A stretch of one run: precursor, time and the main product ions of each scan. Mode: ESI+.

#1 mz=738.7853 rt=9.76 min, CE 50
157.1336	54
261.0878	999
262.0909	347
263.0845	126

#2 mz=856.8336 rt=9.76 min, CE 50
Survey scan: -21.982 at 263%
116.9331	189
174.9867	138
261.0875	999
420.4052	164
471.7156	142

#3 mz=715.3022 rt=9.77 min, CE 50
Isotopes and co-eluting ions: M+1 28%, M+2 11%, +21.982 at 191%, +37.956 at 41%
88.0756	46
112.0996	27
131.1178	111
152.0377	41
239.1058	999

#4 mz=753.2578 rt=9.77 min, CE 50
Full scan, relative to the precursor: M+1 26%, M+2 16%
277.0607	999
295.0638	34
318.0800	35
515.1520	162

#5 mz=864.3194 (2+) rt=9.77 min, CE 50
261.0877	999
276.8552	77
277.0608	408
313.3595	87
499.1845	121
704.1027	80

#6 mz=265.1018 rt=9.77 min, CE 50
55.8721	51
56.3162	48
84.2280	59
101.3128	51
114.0726	130
137.5496	47
194.4789	60
247.0920	999

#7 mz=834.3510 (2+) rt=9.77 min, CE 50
155.4713	639
192.1685	584
203.6030	615
239.1050	999
255.5395	579
310.0522	652
534.5098	574
1354.8605	658

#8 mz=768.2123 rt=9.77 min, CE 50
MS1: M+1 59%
83.9465	211
133.1625	219
173.8662	235
262.0065	258
292.0287	999
293.0275	229
332.7204	219
530.1196	480
713.5542	211
737.7000	242

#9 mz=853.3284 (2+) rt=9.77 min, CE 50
228.4169	515
239.1063	999
244.2562	310
277.0589	484
390.5108	341
498.1473	398
557.1586	412
616.1752	358

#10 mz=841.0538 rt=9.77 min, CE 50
96.7594	999
105.7953	860
324.6292	962
374.7834	808
611.7078	917

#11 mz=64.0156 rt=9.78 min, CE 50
57.2749	893
60.5942	999

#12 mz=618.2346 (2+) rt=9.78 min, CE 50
261.0874	999
532.3200	368

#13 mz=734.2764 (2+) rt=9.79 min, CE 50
195.1820	439
203.6267	424
227.4068	439
239.1061	999
614.0696	545
717.4218	555
725.2548	533
744.9482	534

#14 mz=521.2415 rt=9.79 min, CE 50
69.8910	39
210.1483	38
283.0697	999
293.0721	35

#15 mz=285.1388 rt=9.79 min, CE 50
131.1178	198
204.8426	104
239.1066	216
240.1092	858
241.1028	999

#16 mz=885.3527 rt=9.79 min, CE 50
96.2459	770
132.5197	884
246.5402	902
328.3831	999
381.9324	753
422.2099	726

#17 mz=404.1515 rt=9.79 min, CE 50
53.0371	645
61.9477	806
74.0238	999
125.9126	704

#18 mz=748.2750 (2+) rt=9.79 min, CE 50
261.0889	999
283.0712	944
391.3071	400

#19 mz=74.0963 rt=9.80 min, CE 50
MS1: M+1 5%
46.0650	101
74.0963	999

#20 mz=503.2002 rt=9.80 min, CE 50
76.4974	225
98.9012	252
114.5835	234
180.3480	293
239.1058	293
247.0919	999

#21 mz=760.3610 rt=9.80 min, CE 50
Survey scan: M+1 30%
96.9484	152
239.1061	217
283.0693	999
284.0726	441

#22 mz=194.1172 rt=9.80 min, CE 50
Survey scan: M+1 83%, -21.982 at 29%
58.0651	373
73.0760	96
107.0489	210
135.0440	999
194.1170	544

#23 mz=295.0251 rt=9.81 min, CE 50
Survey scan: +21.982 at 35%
66.0878	165
221.2315	181
231.8140	171
295.0270	999

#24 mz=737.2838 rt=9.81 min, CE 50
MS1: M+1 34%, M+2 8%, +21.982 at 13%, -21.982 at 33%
137.1627	28
157.1328	36
261.0880	999
435.0237	28

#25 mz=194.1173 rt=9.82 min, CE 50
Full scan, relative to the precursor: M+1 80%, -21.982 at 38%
45.0334	999
89.0598	219
136.0475	209
160.1611	143

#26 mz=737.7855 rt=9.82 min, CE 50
94.9157	226
197.1680	172
261.0880	999
548.2678	186

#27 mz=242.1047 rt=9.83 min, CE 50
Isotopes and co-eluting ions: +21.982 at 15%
69.9634	288
70.2469	297
94.6283	311
125.4185	342
181.6091	320
187.7837	295
242.1068	999

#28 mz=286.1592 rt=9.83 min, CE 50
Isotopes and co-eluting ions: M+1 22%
85.5124	826
111.1664	973
112.8516	909
134.3248	966
156.4707	999
157.3395	850
210.3600	851
264.1284	841

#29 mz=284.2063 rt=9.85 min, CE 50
90.8111	210
119.2451	193
167.7262	218
196.6241	229
239.1057	999
240.1097	432

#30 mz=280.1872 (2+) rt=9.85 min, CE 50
70.0650	637
84.0808	587
118.4566	414
120.0806	629
192.9963	466
206.1525	999
206.6527	431
223.1860	534
280.1885	806
306.2146	684

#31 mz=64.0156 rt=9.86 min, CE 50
44.7569	834
48.6950	815
50.2764	870
51.4033	801
53.2447	761
54.5329	781
55.7484	779
57.7605	781
60.5766	999
61.6228	884

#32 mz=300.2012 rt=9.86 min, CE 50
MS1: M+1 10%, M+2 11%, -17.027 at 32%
65.1368	922
89.0596	985
90.7897	952
183.3365	829
186.3673	999

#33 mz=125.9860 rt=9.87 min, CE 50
57.8615	273
65.6879	272
87.4428	310
108.0446	999

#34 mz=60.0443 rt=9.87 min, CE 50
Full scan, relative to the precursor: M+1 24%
42.0338	26
42.0887	10
43.0178	381
60.0443	999

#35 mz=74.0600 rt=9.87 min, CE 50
46.0651	999
74.0600	43

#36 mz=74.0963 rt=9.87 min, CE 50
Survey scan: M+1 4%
46.0651	102
74.0964	999

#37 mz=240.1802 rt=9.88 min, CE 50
63.0029	452
70.0650	679
71.0685	544
88.0757	497
129.0991	362
131.1183	569
132.1211	999
172.8742	412

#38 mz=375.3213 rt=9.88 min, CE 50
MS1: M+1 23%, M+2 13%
62.0464	863
88.2695	922
102.4537	684
111.3168	999
118.8988	818

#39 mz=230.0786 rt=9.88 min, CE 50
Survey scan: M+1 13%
58.0654	946
78.6817	916
102.8470	895
143.3827	999

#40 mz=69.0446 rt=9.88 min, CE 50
66.9513	98
69.0447	999

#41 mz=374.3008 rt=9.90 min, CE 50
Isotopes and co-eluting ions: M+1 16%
52.9477	909
58.7505	907
65.1797	837
106.9492	875
108.1634	883
130.3581	999
359.2356	928

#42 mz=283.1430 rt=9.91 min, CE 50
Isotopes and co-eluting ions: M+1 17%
94.7910	181
94.8366	180
97.2504	201
99.1870	230
152.3241	212
230.7179	198
239.1054	999

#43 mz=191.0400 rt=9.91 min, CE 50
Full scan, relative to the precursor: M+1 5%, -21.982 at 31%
115.9954	168
159.8571	166
185.8497	166
191.0402	999

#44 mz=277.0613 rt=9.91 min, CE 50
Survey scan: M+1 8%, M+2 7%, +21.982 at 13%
52.9248	921
71.0439	983
88.0603	958
96.1240	883
141.0566	996
152.0264	896
186.9601	949
216.1843	999
233.9085	982
277.0652	996

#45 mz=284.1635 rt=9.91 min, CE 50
79.4388	999
88.5436	823
93.8827	765

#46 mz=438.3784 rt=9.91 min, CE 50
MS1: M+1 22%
59.7364	947
62.0054	999
86.1875	961
94.8656	906

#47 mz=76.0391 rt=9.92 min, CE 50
63.7991	391
64.7147	344
76.0394	999

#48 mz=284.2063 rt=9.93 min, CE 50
73.9294	999
87.3787	878
166.8337	847
240.8125	864

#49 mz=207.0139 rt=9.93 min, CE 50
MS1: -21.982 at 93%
47.1996	904
50.6437	919
59.1848	999
111.7371	951
156.6523	873

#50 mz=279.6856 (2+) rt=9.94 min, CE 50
59.8470	121
64.8212	127
69.7958	132
84.0809	241
117.0625	132
151.0085	119
206.1519	262
209.6983	129
279.6854	999
511.0244	144

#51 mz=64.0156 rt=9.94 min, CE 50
61.3104	999

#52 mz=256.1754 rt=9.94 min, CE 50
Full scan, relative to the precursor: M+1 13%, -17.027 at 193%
71.4834	999

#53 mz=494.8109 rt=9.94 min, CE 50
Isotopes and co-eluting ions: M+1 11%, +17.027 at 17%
56.5821	911
77.2437	833
118.9879	803
141.6937	823
181.6558	901
299.5044	999
366.7212	831

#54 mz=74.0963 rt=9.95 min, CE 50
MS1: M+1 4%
46.0651	109
74.0964	999

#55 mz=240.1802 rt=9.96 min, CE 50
54.1030	999
74.6474	941
116.6849	833
119.0183	960

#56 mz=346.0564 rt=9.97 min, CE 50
59.5080	270
104.1590	257
128.9878	999
155.9987	335
156.5959	244
240.9556	292
321.4385	261

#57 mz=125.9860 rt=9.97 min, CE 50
63.2599	428
76.3577	423
81.4940	420
108.0446	999
110.2483	416
111.3487	386

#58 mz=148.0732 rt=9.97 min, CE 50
56.0494	24
57.0529	20
84.0443	404
85.0475	999
102.0745	41
103.0582	32
130.0501	46
131.0534	608

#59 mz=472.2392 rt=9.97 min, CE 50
120.7728	883
188.6756	999
310.4737	942

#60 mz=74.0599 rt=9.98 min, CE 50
46.0651	999

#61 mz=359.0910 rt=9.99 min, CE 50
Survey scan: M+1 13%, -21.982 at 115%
55.2430	149
122.2956	131
140.5326	138
141.5826	142
191.0408	999
248.0251	147
270.4918	160
346.8346	170

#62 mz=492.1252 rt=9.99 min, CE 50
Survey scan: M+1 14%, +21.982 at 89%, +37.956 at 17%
128.9873	999
221.0870	855
256.0599	830
396.3076	793

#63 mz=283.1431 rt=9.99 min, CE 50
57.6067	799
59.3241	792
60.7608	921
62.1183	896
63.4689	807
63.6283	785
94.4488	805
123.6243	831
153.8636	999

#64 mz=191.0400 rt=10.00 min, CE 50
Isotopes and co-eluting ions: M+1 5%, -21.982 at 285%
50.3580	154
72.6337	124
82.1095	141
100.7803	148
173.0296	179
191.0403	999

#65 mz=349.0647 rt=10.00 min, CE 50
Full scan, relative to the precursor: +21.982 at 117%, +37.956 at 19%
116.0001	345
159.0069	999
200.0324	221
238.8175	198

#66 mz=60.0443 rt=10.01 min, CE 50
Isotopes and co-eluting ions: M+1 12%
42.0337	24
43.0178	366
46.3594	12
60.0443	999

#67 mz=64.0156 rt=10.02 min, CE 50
40.6265	968
41.7149	858
53.3041	899
59.0938	999

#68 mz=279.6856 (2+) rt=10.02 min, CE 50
95.4703	276
130.7184	268
132.0994	246
138.0930	260
206.1527	606
279.6856	999

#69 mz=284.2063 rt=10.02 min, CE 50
59.9916	884
89.0599	886
95.1269	999
159.0302	863
203.0568	907
233.9172	929

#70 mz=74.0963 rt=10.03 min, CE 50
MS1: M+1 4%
46.0650	113
74.0964	999

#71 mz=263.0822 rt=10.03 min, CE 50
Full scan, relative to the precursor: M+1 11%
71.8912	674
159.1921	802
244.7856	731
263.0844	999

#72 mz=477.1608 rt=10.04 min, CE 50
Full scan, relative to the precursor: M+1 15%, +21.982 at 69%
282.2455	999
285.2926	798
313.9301	920
337.0497	793

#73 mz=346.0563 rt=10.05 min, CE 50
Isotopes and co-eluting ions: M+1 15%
128.9870	999
155.9982	287
157.0059	349
259.0196	333

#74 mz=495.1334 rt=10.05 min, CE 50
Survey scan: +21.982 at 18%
58.1200	964
88.6979	999
91.3109	800
407.6247	908

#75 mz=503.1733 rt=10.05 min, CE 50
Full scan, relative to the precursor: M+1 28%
98.1982	814
173.7239	788
231.9484	999
243.4339	826
390.2255	987

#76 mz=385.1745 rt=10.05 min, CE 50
52.0257	759
52.4121	715
61.5229	732
61.5707	753
177.1826	734
189.9442	999
210.6325	675

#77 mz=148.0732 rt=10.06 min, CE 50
56.0495	32
84.0443	348
85.0476	999
102.0742	47
130.0497	35
131.0534	562
142.1286	24

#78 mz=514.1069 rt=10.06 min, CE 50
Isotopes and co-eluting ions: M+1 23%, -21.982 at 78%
68.4053	999
114.6648	937
132.7563	859
240.9875	975

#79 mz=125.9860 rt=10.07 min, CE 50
58.3160	265
88.4244	251
94.5711	225
108.0445	999

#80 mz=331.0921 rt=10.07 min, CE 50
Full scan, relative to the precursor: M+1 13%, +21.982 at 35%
123.9646	384
124.0074	484
130.9487	378
142.0178	999
203.0344	423
211.1733	504
328.1617	389

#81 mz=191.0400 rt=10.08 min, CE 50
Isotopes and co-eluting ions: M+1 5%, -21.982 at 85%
60.0809	173
82.0406	114
146.0433	123
173.0297	224
191.0400	999

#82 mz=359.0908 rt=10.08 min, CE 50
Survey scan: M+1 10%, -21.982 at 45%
51.2452	200
69.1049	211
152.5391	177
160.6519	207
164.3499	181
168.5535	189
191.0404	999
227.2818	217

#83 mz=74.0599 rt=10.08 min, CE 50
46.0650	999

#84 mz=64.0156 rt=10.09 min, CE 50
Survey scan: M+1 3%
42.3575	999
46.9071	824
53.2490	986

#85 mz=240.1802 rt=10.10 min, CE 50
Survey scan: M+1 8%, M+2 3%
94.1429	999
108.8109	899
112.1243	823
117.0581	751
133.8126	799
158.4500	904

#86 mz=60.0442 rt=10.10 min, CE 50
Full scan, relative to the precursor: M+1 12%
42.0337	13
43.0178	331
51.0074	11
60.0443	999

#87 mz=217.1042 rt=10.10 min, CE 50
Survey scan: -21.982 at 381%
52.5266	777
82.0988	875
82.6776	999
110.6827	914
124.2140	881
156.1221	895
191.3141	964

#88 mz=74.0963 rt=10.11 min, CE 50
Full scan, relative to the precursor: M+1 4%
46.0651	111
74.0964	999

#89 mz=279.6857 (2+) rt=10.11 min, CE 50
164.1943	266
167.6051	266
199.3328	321
231.7092	261
279.6856	999
526.7757	263

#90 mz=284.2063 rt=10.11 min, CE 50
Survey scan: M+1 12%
50.9614	795
54.2403	909
76.4778	999
130.2425	779
149.3414	936

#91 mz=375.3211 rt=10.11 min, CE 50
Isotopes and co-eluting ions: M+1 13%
72.9430	999
91.0380	941
187.8026	910
305.3622	879

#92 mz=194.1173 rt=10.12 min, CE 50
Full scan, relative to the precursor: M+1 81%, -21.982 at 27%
58.0652	310
81.1080	81
107.0493	227
135.0441	999
194.1170	688

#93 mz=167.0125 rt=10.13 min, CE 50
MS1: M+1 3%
84.9595	999
113.8960	109
125.9855	121

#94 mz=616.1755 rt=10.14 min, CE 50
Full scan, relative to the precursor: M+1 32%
483.1271	296
497.1377	392
498.1497	999
557.1651	708
616.1757	804

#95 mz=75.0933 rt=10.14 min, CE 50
46.0651	999
47.0619	366
47.0684	736
56.9537	227

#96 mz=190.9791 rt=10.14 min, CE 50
53.6634	668
57.6550	871
60.0806	905
69.6822	720
75.1820	719
81.2015	761
84.8481	685
105.9629	999
174.3517	741

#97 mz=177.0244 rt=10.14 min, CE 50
54.3845	498
74.6272	624
177.0257	999

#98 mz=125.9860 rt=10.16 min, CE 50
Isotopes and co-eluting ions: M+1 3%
57.6325	276
61.3772	256
108.0444	999

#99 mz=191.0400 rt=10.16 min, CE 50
53.2192	339
57.6665	363
60.0808	999
68.2061	364
94.8532	398
104.0711	424
134.8860	415

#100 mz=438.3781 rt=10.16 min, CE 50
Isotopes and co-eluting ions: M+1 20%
61.9030	808
94.5026	796
190.4531	863
241.4566	999
302.5208	946
417.8578	928

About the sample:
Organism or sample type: Homo sapiens (uninfected)
Mass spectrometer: Thermo Orbitrap Exploris 240
Material: red blood cells
Treatment: vehicle (DMSO)
Time: 8 h
Health: uninfected
Run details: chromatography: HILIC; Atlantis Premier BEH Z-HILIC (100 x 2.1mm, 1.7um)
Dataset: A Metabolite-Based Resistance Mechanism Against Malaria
